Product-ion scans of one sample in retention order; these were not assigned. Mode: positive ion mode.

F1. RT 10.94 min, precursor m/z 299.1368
mz	I(rel)
198.127	74
211.177	50
212.171	76
225.167	76
226.160	127
227.143	57
238.206	71
239.213	203
240.222	242
253.258	69
254.180	159
255.236	180
256.248	88
257.226	187
269.208	46
271.227	999
272.231	148
281.245	125
282.228	187
284.205	279
285.231	41

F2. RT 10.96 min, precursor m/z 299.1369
mz	I(rel)
198.097	58
211.158	43
212.175	76
225.143	68
226.158	126
227.199	50
238.196	77
239.181	195
240.213	224
253.217	57
254.200	162
255.215	170
256.201	72
257.208	169
269.212	42
271.221	999
272.211	111
281.227	127
282.204	169
284.193	262
285.215	44

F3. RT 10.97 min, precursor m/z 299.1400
mz	I(rel)
198.081	60
211.150	56
212.162	71
225.155	71
226.145	128
227.212	65
238.164	61
239.156	182
240.173	200
253.225	55
254.200	152
255.222	188
256.171	81
257.191	190
271.212	999
272.205	126
281.212	117
282.177	161
284.191	285

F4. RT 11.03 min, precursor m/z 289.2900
mz	I(rel)
107.135	999

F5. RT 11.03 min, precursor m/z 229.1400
mz	I(rel)
129.079	373
147.050	406
169.184	45
183.210	64
187.139	74
193.049	105
197.008	105
199.039	41
201.147	94
211.136	999
212.157	69

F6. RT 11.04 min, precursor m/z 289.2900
mz	I(rel)
103.131	73
107.119	999
271.974	106

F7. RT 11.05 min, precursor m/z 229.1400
mz	I(rel)
111.140	87
129.101	334
141.062	48
147.078	384
169.160	64
183.133	57
187.172	54
193.166	132
194.182	89
197.100	91
201.188	61
211.118	999
212.210	88

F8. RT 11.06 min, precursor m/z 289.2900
mz	I(rel)
88.120	411
106.126	999
107.100	83
271.321	385

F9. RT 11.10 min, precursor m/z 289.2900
mz	I(rel)
88.107	428
102.138	192
106.137	999
107.125	76

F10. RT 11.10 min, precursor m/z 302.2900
mz	I(rel)
103.099	51
104.088	161
131.135	90
132.121	472
150.193	51
155.124	50
158.162	56
173.158	96
176.171	43
183.150	165
201.162	774
202.147	299
207.199	60
225.235	42
228.278	59
246.296	134
285.272	999

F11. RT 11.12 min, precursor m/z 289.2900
mz	I(rel)
88.093	227
102.112	122
106.125	590
107.089	65
244.309	71
270.324	999
271.322	373

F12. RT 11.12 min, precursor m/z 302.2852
mz	I(rel)
103.094	93
104.089	257
131.113	165
132.089	669
150.159	48
155.063	50
158.160	98
173.140	111
176.206	76
183.150	194
201.131	905
202.111	380
207.195	43
228.186	92
246.287	152
285.244	999

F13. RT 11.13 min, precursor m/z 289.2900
mz	I(rel)
89.125	225
107.132	999
243.245	51
256.999	80

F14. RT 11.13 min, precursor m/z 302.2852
mz	I(rel)
103.069	105
104.095	294
131.102	205
132.093	831
150.176	61
155.104	56
158.148	113
173.123	130
176.144	93
183.133	228
201.152	987
202.147	422
207.162	58
219.238	47
220.240	54
228.227	91
246.277	178
284.283	48
285.229	999

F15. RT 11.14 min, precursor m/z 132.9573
mz	I(rel)
88.007	41
88.948	521
101.011	462
105.058	999

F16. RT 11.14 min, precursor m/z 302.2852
mz	I(rel)
103.132	108
104.108	301
131.123	216
132.119	901
141.159	47
150.154	83
155.196	52
158.158	141
173.177	127
176.200	96
183.186	220
201.173	999
202.147	458
207.212	46
220.199	52
228.253	96
246.301	183
284.313	86
285.288	860

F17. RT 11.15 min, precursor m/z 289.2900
mz	I(rel)
88.122	979
102.129	476
107.115	243
271.334	999

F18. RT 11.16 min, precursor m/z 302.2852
mz	I(rel)
103.080	95
104.084	306
131.095	196
132.096	889
141.188	53
150.187	79
155.127	57
158.142	133
173.127	149
176.135	103
183.133	241
201.123	999
202.119	394
207.154	52
219.177	59
220.182	54
228.207	105
246.244	168
258.235	55
285.254	844

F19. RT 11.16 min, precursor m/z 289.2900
mz	I(rel)
88.111	411
106.145	999
244.305	136
271.337	290

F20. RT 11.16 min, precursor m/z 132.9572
mz	I(rel)
87.094	70
88.041	64
88.958	768
93.110	58
101.013	645
105.094	999

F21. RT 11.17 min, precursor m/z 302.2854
mz	I(rel)
90.031	45
103.117	97
104.115	306
131.138	190
132.133	906
150.129	64
158.175	140
173.171	141
176.153	99
183.177	209
201.161	999
202.170	438
207.266	49
228.243	119
246.303	183
284.357	116
285.262	824

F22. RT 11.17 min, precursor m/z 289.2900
mz	I(rel)
89.114	41
102.127	189
106.122	999
107.110	106

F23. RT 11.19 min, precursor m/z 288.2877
mz	I(rel)
88.113	999
118.117	47
188.131	41

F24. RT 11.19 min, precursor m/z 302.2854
mz	I(rel)
103.094	101
104.092	274
115.074	42
131.126	215
132.126	863
150.110	76
155.164	50
158.165	123
173.145	130
176.175	74
183.165	235
201.152	999
202.159	461
220.192	54
228.266	79
246.310	175
285.277	711

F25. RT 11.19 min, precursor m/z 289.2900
mz	I(rel)
88.118	425
102.123	207
106.100	999
107.111	77
271.333	477

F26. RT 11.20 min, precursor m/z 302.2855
mz	I(rel)
90.114	42
103.111	116
104.101	279
131.125	194
132.099	825
150.115	79
155.137	54
158.155	112
173.171	135
176.187	90
183.162	216
201.161	999
202.180	428
220.192	48
228.232	76
246.303	181
285.280	574

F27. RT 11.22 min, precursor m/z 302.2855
mz	I(rel)
103.103	117
104.109	316
131.122	212
132.104	883
150.116	78
155.175	65
158.155	131
173.145	122
176.143	92
183.157	221
201.175	999
202.174	427
220.163	43
228.252	85
246.284	160
258.203	41
284.301	85
285.247	548

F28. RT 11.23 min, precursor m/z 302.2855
mz	I(rel)
103.081	90
104.098	281
131.102	201
132.097	830
141.098	42
155.133	52
158.156	113
173.159	123
176.146	84
183.143	223
201.179	999
202.151	417
220.238	42
228.224	83
246.257	147
285.239	424

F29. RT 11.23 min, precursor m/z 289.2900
mz	I(rel)
88.137	190
102.163	94
106.143	436
244.390	77
270.384	999
271.364	241

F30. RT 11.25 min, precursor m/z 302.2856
mz	I(rel)
90.094	40
103.114	110
104.130	284
131.132	191
132.117	841
141.177	45
150.137	72
158.184	134
173.190	133
176.156	89
183.163	220
201.155	999
202.177	450
220.212	57
246.312	145
285.286	448

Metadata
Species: Homo sapiens
Instrument: LTQ Orbitrap Velos (Thermo Scientific)
Material: maternal plasma
Project: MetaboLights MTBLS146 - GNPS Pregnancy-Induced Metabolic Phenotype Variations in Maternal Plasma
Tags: Homo sapiens
Repository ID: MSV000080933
